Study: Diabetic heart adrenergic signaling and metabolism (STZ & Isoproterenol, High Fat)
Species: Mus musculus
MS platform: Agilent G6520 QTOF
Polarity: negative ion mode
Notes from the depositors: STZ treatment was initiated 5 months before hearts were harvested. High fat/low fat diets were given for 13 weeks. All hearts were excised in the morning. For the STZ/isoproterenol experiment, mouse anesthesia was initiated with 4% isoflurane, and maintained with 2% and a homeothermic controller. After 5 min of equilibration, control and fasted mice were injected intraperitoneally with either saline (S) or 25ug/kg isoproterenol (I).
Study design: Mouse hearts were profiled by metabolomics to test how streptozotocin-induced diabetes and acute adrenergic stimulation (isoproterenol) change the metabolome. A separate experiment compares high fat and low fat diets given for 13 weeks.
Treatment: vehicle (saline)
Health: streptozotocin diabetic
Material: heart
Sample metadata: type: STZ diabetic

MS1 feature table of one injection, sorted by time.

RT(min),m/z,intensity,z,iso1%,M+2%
0.20,700.518,9.3e2,-,-,-
0.22,247.035,1.3e3,-,-,-
0.23,208.061,1.0e3,-,-,-
0.30,248.966,9.3e2,-,-,-
0.42,603.945,8.9e2,-,-,-
0.46,208.063,9.1e2,-,-,-
0.46,120.031,9.0e2,-,-,-
0.50,848.501,2.1e3,1,45,-
0.51,465.117,1.1e3,-,-,-
0.60,700.518,8.2e2,-,-,-
0.65,289.047,9.6e2,-,-,-
0.65,727.526,8.0e2,-,-,-
0.66,303.220,8.6e2,-,-,-
0.73,465.109,1.3e3,-,-,-
0.75,821.584,9.9e2,-,-,-
0.78,849.484,1.2e3,-,-,-
0.78,751.519,9.1e2,-,-,-
0.78,683.562,8.1e2,-,-,-
0.81,874.554,8.5e2,-,-,-
0.83,938.969,8.2e2,-,-,-
0.85,762.493,1.4e3,-,-,-
0.90,679.485,1.1e3,-,-,-
0.90,120.033,9.6e2,-,-,-
0.91,604.498,1.2e3,-,-,-
0.91,821.572,1.0e3,-,-,-
0.95,752.513,8.8e2,1,62,-
1.01,592.545,8.9e2,1,40,-
1.03,391.275,1.0e3,-,-,-
1.06,702.480,1.4e3,-,-,-
1.09,704.470,1.2e3,-,-,-
1.13,700.530,8.6e2,-,-,-
1.13,727.521,8.4e2,-,-,-
1.14,821.585,9.7e2,-,-,-
1.16,604.497,1.4e3,-,-,-
1.18,683.561,8.7e2,-,-,-
1.21,232.991,8.3e2,-,-,-
1.24,897.592,1.1e3,-,-,-
1.31,644.443,1.0e3,1,47,-
1.31,289.049,9.8e2,-,-,-
1.33,391.274,9.3e2,-,-,-
1.36,897.581,1.1e3,-,-,-
1.36,684.577,1.1e3,-,-,-
1.36,146.022,1.0e3,-,-,-
1.36,233.034,8.8e2,-,-,-
1.38,443.117,1.9e3,-,-,-
1.43,850.475,1.9e3,-,-,-
1.44,208.927,8.0e2,-,-,-
1.48,592.546,9.6e2,-,-,-
1.49,849.482,2.1e3,-,-,-
1.49,465.118,1.3e3,-,-,-
1.51,700.523,8.1e2,-,-,-
1.51,1121.990,8.1e2,-,-,-
1.53,619.567,1.0e3,-,-,-
1.54,789.522,2.1e3,-,-,-
1.54,406.147,1.7e3,-,-,-
1.54,683.560,8.4e2,-,-,-
1.56,565.522,4.6e3,-,-,-
1.56,624.538,3.8e3,1,45,-
1.56,848.482,3.3e3,-,-,-
1.58,258.911,2.0e3,-,-,-
1.58,650.552,1.9e3,1,56,-
1.58,407.145,1.0e3,-,-,-
1.58,678.578,9.7e2,-,-,-
1.58,851.476,9.4e2,-,-,-
1.58,727.521,9.0e2,-,-,-
1.58,822.582,8.9e2,-,-,-
1.59,309.212,1.9e3,-,-,-
1.59,211.071,1.8e3,-,-,-
1.59,289.051,9.8e2,-,-,-
1.59,653.524,8.5e2,-,-,-
1.61,461.275,3.7e3,-,-,-
1.61,437.233,2.2e3,-,-,-
1.61,657.541,1.6e3,-,-,-
1.61,652.528,1.0e3,-,-,-
1.61,851.464,8.9e2,-,-,-
1.63,670.570,1.4e3,-,-,-
1.64,812.496,1.3e3,1,68,-
1.64,684.578,1.2e3,-,-,-
1.64,874.512,1.1e3,-,-,-
1.64,138.935,9.3e2,-,-,-
1.66,421.131,1.2e3,-,-,-
1.66,136.885,1.0e3,-,-,-
1.66,176.977,8.7e2,-,-,-
1.68,345.078,4.2e3,-,-,-
1.68,339.023,1.7e3,-,-,-
1.68,389.109,1.1e3,-,-,-
1.68,275.098,1.1e3,-,-,-
1.69,247.033,4.5e3,1,14,41
1.69,274.042,2.9e3,-,-,-
1.69,388.119,1.6e3,-,-,-
1.69,470.241,1.4e3,-,-,-
1.69,331.093,1.2e3,-,-,-
1.69,390.112,1.1e3,-,-,-
1.69,291.090,1.1e3,-,-,-
1.69,233.036,1.0e3,-,-,-
1.69,316.052,9.8e2,-,-,-
1.69,329.083,9.4e2,-,-,-
1.69,136.930,8.9e2,-,-,-
1.71,122.962,4.2e3,-,-,-
1.71,347.079,1.9e3,-,-,-
